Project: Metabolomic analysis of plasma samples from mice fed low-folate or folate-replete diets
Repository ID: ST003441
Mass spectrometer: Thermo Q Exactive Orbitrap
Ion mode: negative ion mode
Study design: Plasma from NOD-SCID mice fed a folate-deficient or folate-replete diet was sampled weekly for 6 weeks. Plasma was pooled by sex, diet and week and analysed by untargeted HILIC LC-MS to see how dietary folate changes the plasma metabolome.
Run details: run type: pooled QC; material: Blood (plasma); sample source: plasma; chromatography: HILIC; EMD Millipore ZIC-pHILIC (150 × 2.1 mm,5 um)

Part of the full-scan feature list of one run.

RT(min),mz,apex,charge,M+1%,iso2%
5.70,365.968,1.3e5,-,-,-
5.70,242.101,1.2e5,-,-,-
5.70,202.109,1.1e5,-,-,-
5.70,170.080,1.0e5,-,-,-
5.70,290.182,8.8e4,-,-,-
5.70,172.019,7.8e4,-,-,-
5.70,198.865,7.6e4,-,-,-
5.70,173.046,6.8e4,-,-,-
5.70,324.167,5.9e4,-,-,-
5.70,262.990,5.6e4,-,-,-
5.72,114.936,3.7e5,-,-,-
5.72,289.986,3.1e5,-,-,-
5.72,387.078,2.6e5,-,-,-
5.72,261.079,2.5e5,-,-,-
5.72,136.101,1.7e5,-,-,-
5.72,290.983,1.4e5,-,-,-
5.72,335.903,1.2e5,-,-,-
5.72,190.051,1.2e5,-,-,-
5.72,426.931,1.1e5,-,-,-
5.72,294.766,9.4e4,-,-,-
5.72,79.957,8.9e4,-,-,-
5.72,368.961,8.2e4,-,-,-
5.74,272.973,3.8e5,-,-,-
5.74,291.090,3.5e5,-,-,-
5.74,90.031,2.5e5,-,-,-
5.74,187.060,1.0e5,-,-,-
5.74,122.968,8.7e4,-,-,-
5.76,89.031,4.1e5,-,-,-
5.76,89.018,3.8e5,-,-,-
5.76,825.738,3.7e5,-,-,-
5.76,226.969,1.6e5,-,-,-
5.76,301.057,1.6e5,-,-,-
5.76,298.990,1.1e5,-,-,-
5.78,114.024,3.0e5,-,-,-
5.78,71.014,2.3e5,-,-,-
5.78,925.716,1.4e5,-,-,-
5.78,250.145,7.3e4,-,-,-
5.80,192.002,2.3e5,-,-,-
5.80,225.796,1.9e5,-,-,-
5.82,186.975,2.2e5,-,-,-
5.82,177.958,1.5e5,-,-,-
5.82,133.032,1.2e5,-,-,-
5.82,117.056,1.1e5,-,-,-
5.82,223.040,9.8e4,-,-,-
5.84,89.029,3.9e5,-,-,-
5.84,826.741,1.5e5,-,-,-
5.84,300.113,8.4e4,-,-,-
5.84,280.904,7.1e4,-,-,-
5.86,89.035,2.5e5,-,-,-
5.86,89.032,2.4e5,-,-,-
5.86,211.009,1.2e5,-,-,-
5.86,280.237,8.1e4,-,-,-
5.86,179.956,8.0e4,-,-,-
5.88,187.053,3.2e5,-,-,-
5.88,100.986,9.2e4,-,-,-
5.88,220.147,9.1e4,-,-,-
5.88,220.937,8.3e4,-,-,-
5.88,257.925,8.1e4,-,-,-
5.88,213.186,4.3e4,-,-,-
5.90,168.051,1.7e5,-,-,-
5.90,200.062,1.6e5,-,-,-
5.90,89.048,1.3e5,-,-,-
5.90,200.105,9.9e4,-,-,-
5.90,167.054,5.1e4,-,-,-
5.92,107.050,7.5e4,-,-,-
5.92,112.052,4.4e4,-,-,-
5.94,867.565,7.3e4,-,-,-
5.94,203.869,5.4e4,-,-,-
5.94,188.940,3.9e4,-,-,-
5.94,822.582,3.7e4,-,-,-
5.95,205.833,3.0e5,-,-,-
5.95,73.030,1.9e5,-,-,-
5.95,184.098,4.9e4,-,-,-
5.97,194.046,1.8e5,-,-,-
5.97,273.077,1.5e5,-,-,-
5.97,159.887,9.9e4,-,-,-
5.97,251.032,6.6e4,-,-,-
5.97,324.073,6.3e4,-,-,-
5.97,194.940,4.2e4,-,-,-
5.97,152.920,3.8e4,-,-,-
5.99,146.966,3.4e5,-,-,-
5.99,150.921,7.8e4,-,-,-
5.99,161.885,5.7e4,-,-,-
5.99,444.200,5.0e4,-,-,-
5.99,186.906,4.2e4,-,-,-
6.01,235.954,2.6e5,-,-,-
6.01,313.932,1.8e5,-,-,-
6.01,263.078,5.2e4,-,-,-
6.01,763.566,5.1e4,-,-,-
6.01,92.026,3.5e4,-,-,-
6.03,215.065,6.4e4,-,-,-
6.03,248.060,6.3e4,-,-,-
6.03,130.094,6.1e4,-,-,-
6.03,352.052,5.7e4,-,-,-
6.03,208.098,3.6e4,-,-,-
6.05,134.047,4.0e4,-,-,-
6.07,128.036,3.1e5,-,-,-
6.07,358.881,4.4e4,-,-,-
6.09,152.003,4.3e5,-,-,-
6.09,269.126,1.6e5,-,-,-
